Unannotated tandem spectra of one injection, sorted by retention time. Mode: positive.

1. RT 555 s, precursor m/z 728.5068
184.0753 5
337.1073 5
725.5059 96
725.8411 100
726.1758 69
726.5104 33
726.8442 11
728.5074 71

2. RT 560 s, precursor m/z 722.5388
117.0914 81
186.1276 63
380.2498 62
409.2708 70
438.2961 100
438.7935 62
447.2965 88
467.3142 78
496.3353 70
496.8375 76
505.3400 96
525.3588 66
621.4285 65
679.4711 73

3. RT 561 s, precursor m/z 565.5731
264.2706 9
281.2995 20
282.2823 99
283.2830 19
299.3094 28
300.3074 6
309.3304 12
310.2637 7
310.3133 100
311.3169 24
327.3387 26
328.3411 5
337.1039 10
565.5752 8

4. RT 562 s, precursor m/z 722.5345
117.0925 64
186.1258 64
380.2488 60
389.2547 56
409.2674 74
438.2904 99
438.7997 76
447.2960 74
467.3138 100
496.8370 58
505.3401 74
563.3839 64
621.4304 64
679.4705 57

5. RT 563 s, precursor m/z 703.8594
79.0667 6
87.0463 14
99.0826 10
108.0868 7
115.0759 16
117.0928 43
118.0961 5
157.1253 14
175.1345 25
184.0749 100
185.0829 7
233.1751 9
365.1384 31
366.1472 6

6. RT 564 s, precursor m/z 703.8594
87.0456 22
97.0650 7
99.0831 8
108.0876 16
115.0759 15
117.0927 43
118.0958 7
157.1248 17
175.1342 30
184.0750 100
185.0793 7
233.1761 11
365.1395 57
366.1426 14

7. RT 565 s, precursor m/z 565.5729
281.2963 19
282.2814 93
283.2863 18
299.3075 32
300.3049 7
309.3278 20
310.3134 100
311.3197 11
327.3349 22
328.3444 11
337.1050 14
562.4788 4
565.5734 10

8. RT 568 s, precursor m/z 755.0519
87.0484 34
117.0926 66
138.0586 40
175.1345 39
184.0757 36
186.1307 62
215.1456 33
337.1086 93
389.2554 100
447.2959 75
448.2846 35
505.3375 81
563.3795 63
679.4756 43

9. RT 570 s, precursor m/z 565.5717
281.2962 15
282.2811 91
283.2825 22
299.3089 36
300.3044 7
309.3319 18
310.3151 100
311.3147 46
327.3424 32
328.3413 7
337.1105 11
562.4872 8
565.5726 8

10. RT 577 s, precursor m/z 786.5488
117.0914 3
157.1044 3
175.1362 5
184.0748 5
186.1233 2
337.1077 2
389.2569 3
447.2961 4
505.3447 4
563.3851 4
621.4269 3
679.4684 2
737.5018 2
786.5505 100

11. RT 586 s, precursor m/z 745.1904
115.0766 6
117.0926 7
337.1092 5
389.2542 4
409.2734 13
438.2966 8
438.7979 4
467.3062 8
496.3367 5
505.3347 6
563.3779 7
679.4595 5
737.5126 6
745.1901 100

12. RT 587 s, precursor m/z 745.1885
99.0821 5
117.0923 7
157.1222 5
380.2462 6
409.2705 8
438.2885 8
447.3001 4
467.3148 7
496.3331 4
505.3398 6
525.3564 4
612.4249 4
737.5012 5
745.1876 100

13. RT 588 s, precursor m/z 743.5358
117.0927 66
175.1370 49
380.2461 66
438.2961 53
438.8007 51
447.2944 86
467.3152 57
496.3373 66
496.8325 49
505.3384 100
554.3796 54
621.4312 56
679.4625 65
737.5154 55

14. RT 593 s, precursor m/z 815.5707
117.0902 4
157.1071 4
175.1330 3
184.0750 3
186.1240 3
331.2088 3
389.2534 3
447.2957 4
505.3389 4
563.3819 4
621.4225 5
679.4726 4
737.5074 2
815.5698 100

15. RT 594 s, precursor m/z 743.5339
117.0928 94
175.1350 88
244.1662 49
380.2506 57
438.2934 100
447.2926 57
467.3110 56
467.8156 52
496.3323 81
496.8347 51
525.3614 54
621.4258 49
679.4719 48
737.5067 61

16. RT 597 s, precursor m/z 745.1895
117.0923 5
380.2488 5
389.2566 6
409.2688 6
438.2921 9
447.2971 9
467.3140 9
496.3368 6
505.3368 5
563.3792 5
621.4235 6
679.4640 6
737.5140 5
745.1866 100

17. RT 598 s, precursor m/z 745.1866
175.1334 6
380.2468 4
409.2707 9
438.2905 7
447.2985 6
467.3126 10
467.8187 5
496.3322 7
505.3357 5
525.3506 5
621.4216 5
679.4661 5
737.5067 6
745.1868 100

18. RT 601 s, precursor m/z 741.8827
117.0922 67
175.1344 67
380.2492 75
409.2716 90
438.2922 91
438.7976 74
447.2980 71
467.3107 100
467.8120 63
496.3334 64
505.3392 67
563.3804 62
679.4634 70
737.5112 82

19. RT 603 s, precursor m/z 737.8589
117.0923 100
175.1340 69
380.2491 55
389.2542 68
409.2701 63
438.2920 88
438.7949 53
447.2967 87
467.3156 91
467.8152 53
496.3348 61
505.3380 64
525.3536 61
563.3786 54

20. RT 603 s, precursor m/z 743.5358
117.0924 68
175.1343 75
380.2480 66
389.2534 84
409.2712 91
438.2885 82
438.7939 68
447.2982 96
467.3128 100
496.3349 76
525.3572 89
621.4221 65
679.4662 67
737.5066 68

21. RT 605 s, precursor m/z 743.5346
117.0919 65
380.2498 39
389.2537 40
409.2718 54
409.7727 39
438.2913 65
447.3013 49
467.3141 100
496.3375 57
505.3391 51
525.3515 53
621.4205 63
679.4627 59
737.5050 50

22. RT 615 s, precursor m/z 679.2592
337.1063 44
338.1099 11
365.1378 100
366.1433 23

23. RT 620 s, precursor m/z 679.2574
337.1069 46
338.1083 9
365.1385 100
366.1408 19
367.1453 7

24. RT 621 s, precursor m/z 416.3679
150.0684 26
151.0762 100
152.0813 15
177.0912 6
191.1082 21
416.3665 24

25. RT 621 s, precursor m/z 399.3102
115.9648 6
396.4218 29
397.3024 5
397.3474 5
397.4238 9
399.3130 100

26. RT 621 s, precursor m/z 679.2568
337.1079 48
338.1087 11
365.1380 100
366.1413 23
367.1434 5

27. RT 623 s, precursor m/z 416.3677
150.0685 20
151.0764 100
152.0808 15
177.0921 6
191.1079 20
416.3680 24

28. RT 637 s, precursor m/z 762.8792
117.0916 100
157.1222 57
175.1316 80
203.0953 51
233.1773 46
409.2722 68
438.2920 54
447.2917 65
467.3077 55
496.3340 59
525.3538 71
563.3746 51
583.3960 50
679.4586 48

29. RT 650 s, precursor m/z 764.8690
117.0919 22
175.1334 17
389.2523 18
409.2712 25
438.2888 28
447.2988 19
467.3167 20
467.8135 15
496.3321 21
505.3346 17
621.4256 21
679.4617 15
737.5048 19
764.8688 100

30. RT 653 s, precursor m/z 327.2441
115.9641 35
116.9719 47
220.8700 37
228.8947 43
233.9013 100
235.8979 37
238.8832 52
243.8850 32
251.9103 52
253.9074 32
256.8906 37
261.8951 69
263.8880 31
279.9038 29

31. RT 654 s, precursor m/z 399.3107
115.9649 6
116.9717 4
117.9629 7
133.9738 4
399.3102 100

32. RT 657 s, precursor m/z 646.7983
99.0799 13
108.0864 14
117.0919 25
157.1210 14
331.2084 19
337.1064 100
389.2540 12
409.2659 13
438.2891 19
447.2965 25
505.3397 27
506.3408 14
563.3760 17
621.4238 20

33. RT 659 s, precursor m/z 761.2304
99.0819 54
115.0766 50
117.0925 72
175.1336 100
186.1262 61
313.1978 51
409.2728 61
438.2935 80
467.3141 73
496.3329 67
505.3407 72
525.3482 54
679.4651 57
737.5049 56

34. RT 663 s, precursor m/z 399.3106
115.9646 7
116.9716 8
123.1200 4
133.9734 4
135.1151 5
147.1168 7
163.0786 6
396.4263 11
399.3093 100

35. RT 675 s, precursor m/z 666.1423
117.0908 75
157.1244 47
175.1343 74
331.2130 39
371.2471 37
389.2529 89
409.2663 76
447.2924 73
448.3000 40
467.3090 67
505.3351 100
506.3458 38
563.3829 81
621.4172 94

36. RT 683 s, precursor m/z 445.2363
179.0696 9
259.0345 15
315.0990 25
333.1144 9
353.1817 11
353.6772 12
389.1726 18
443.3380 100
445.2339 67

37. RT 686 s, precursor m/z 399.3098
115.9656 12
117.9605 7
399.3109 100

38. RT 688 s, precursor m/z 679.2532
115.9647 5
117.0906 10
175.1330 4
337.1066 52
338.1098 11
365.0749 6
365.1380 100
366.1426 26
367.1419 5
409.2646 5
438.2853 4
447.2934 5
467.3170 10

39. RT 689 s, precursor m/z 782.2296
117.0926 100
175.1339 99
232.1170 87
389.2552 79
409.2669 72
438.2884 52
447.2956 77
467.3122 98
496.3319 50
505.3392 58
525.8534 56
563.3799 74
621.4221 65
737.5084 65

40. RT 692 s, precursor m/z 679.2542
117.0910 6
157.1217 7
313.2026 8
337.1065 67
338.1075 11
365.1387 100
366.1389 31
380.2492 7
389.2527 7
438.2915 5
438.7847 5
447.2932 12
467.3093 8
563.3743 7

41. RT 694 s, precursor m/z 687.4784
117.0921 15
186.1264 9
313.1997 10
389.2542 11
409.2622 9
438.2966 13
438.7934 9
447.2976 24
467.3080 10
496.3365 16
505.3351 15
679.4681 15
680.4736 9
687.4769 100

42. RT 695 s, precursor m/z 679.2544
115.9666 6
117.0910 10
337.1070 52
338.1112 13
365.1379 100
366.1397 33
380.2535 7
389.2543 9
409.2680 7
447.2980 10
467.3248 6
496.3280 9
505.3369 10
621.4207 12

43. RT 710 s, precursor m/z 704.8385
175.1362 13
365.1364 100
366.1368 12
380.2485 16
389.2520 15
438.2920 22
438.7947 16
447.2961 24
467.3142 20
496.3434 15
505.3330 15
554.8720 15
621.4284 12
679.4650 16

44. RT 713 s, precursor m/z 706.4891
365.1371 40
366.1444 13
380.2491 6
389.2505 5
409.2673 7
438.7908 6
447.2973 6
467.3094 9
496.3326 8
505.3382 7
525.3517 7
563.3842 5
679.4581 5
706.4885 100

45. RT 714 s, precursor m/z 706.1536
175.1343 6
365.1389 50
366.1414 11
409.2716 5
409.7687 7
438.2903 7
447.2923 7
467.3069 8
496.3307 7
505.3397 6
525.3564 5
621.4146 9
679.4626 10
706.1541 100

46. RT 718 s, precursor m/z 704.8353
175.1348 8
273.1900 10
365.1368 100
366.1413 9
389.2542 9
409.2693 11
438.2995 15
438.7874 9
447.2946 12
467.3053 10
496.3234 8
621.4151 11
679.4689 9
680.4633 11

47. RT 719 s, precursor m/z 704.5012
117.0893 9
365.1363 100
366.1415 12
380.2465 9
389.2517 8
409.2684 11
438.2857 16
447.2889 8
467.3109 11
496.8391 7
505.3333 7
563.3757 8
621.4228 8
679.4609 12

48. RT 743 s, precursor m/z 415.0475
105.0344 38
149.0595 100
150.0636 6
150.9830 12
168.9953 7
195.0088 9
212.9843 17
230.9946 6
238.9995 17
257.0099 4
265.0116 5
283.0243 23

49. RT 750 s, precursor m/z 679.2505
337.1046 47
338.1089 12
365.1365 100
366.1389 25

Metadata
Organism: Homo sapiens
Instrument: maXis
Study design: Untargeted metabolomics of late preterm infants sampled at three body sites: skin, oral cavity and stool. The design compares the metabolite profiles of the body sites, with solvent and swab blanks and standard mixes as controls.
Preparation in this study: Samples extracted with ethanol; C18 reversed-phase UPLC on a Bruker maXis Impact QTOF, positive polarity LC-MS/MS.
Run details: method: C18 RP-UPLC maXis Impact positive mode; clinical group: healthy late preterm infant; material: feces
